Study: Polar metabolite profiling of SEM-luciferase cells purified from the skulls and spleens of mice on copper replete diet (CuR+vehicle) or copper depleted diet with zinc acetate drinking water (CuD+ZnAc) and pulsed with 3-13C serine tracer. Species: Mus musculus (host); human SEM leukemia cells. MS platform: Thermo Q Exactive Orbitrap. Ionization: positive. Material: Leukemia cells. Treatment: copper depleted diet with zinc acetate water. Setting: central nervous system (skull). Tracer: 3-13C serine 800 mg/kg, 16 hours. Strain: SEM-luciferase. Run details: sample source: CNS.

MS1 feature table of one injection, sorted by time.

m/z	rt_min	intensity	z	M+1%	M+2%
159.157	4.58	1.7e5	-	-	-
173.132	4.58	1.6e5	-	-	-
420.933	4.60	7.6e5	-	-	-
161.037	4.60	4.1e5	-	-	-
90.546	4.60	3.8e5	-	-	-
435.913	4.60	3.4e5	-	-	-
118.108	4.60	3.0e5	-	-	-
207.016	4.60	2.7e5	-	-	-
745.524	4.60	2.1e5	-	-	-
770.534	4.60	1.7e5	-	-	-
333.286	4.60	1.6e5	-	-	-
560.012	4.62	1.1e6	1	31	-
432.255	4.62	9.2e5	-	-	-
118.096	4.62	7.5e5	-	-	-
177.057	4.62	7.5e5	-	-	-
195.122	4.62	6.0e5	-	-	-
192.137	4.62	2.8e5	-	-	-
120.086	4.62	2.7e5	-	-	-
222.094	4.62	2.7e5	-	-	-
366.281	4.62	2.1e5	-	-	-
285.048	4.62	2.0e5	-	-	-
90.658	4.62	1.5e5	-	-	-
155.081	4.62	1.5e5	-	-	-
193.154	4.64	1.6e6	-	-	-
118.079	4.64	1.5e6	-	-	-
171.185	4.64	3.1e5	-	-	-
396.177	4.64	2.4e5	-	-	-
506.224	4.64	2.3e5	-	-	-
521.303	4.64	2.2e5	-	-	-
267.076	4.64	2.0e5	-	-	-
774.604	4.64	1.9e5	-	-	-
368.406	4.64	1.9e5	-	-	-
200.183	4.64	1.6e5	-	-	-
692.371	4.64	1.5e5	-	-	-
75.099	4.64	1.3e5	-	-	-
413.119	4.66	4.8e5	-	-	-
436.906	4.66	4.1e5	-	-	-
251.179	4.66	2.3e5	-	-	-
567.029	4.66	1.9e5	-	-	-
73.088	4.66	1.8e5	-	-	-
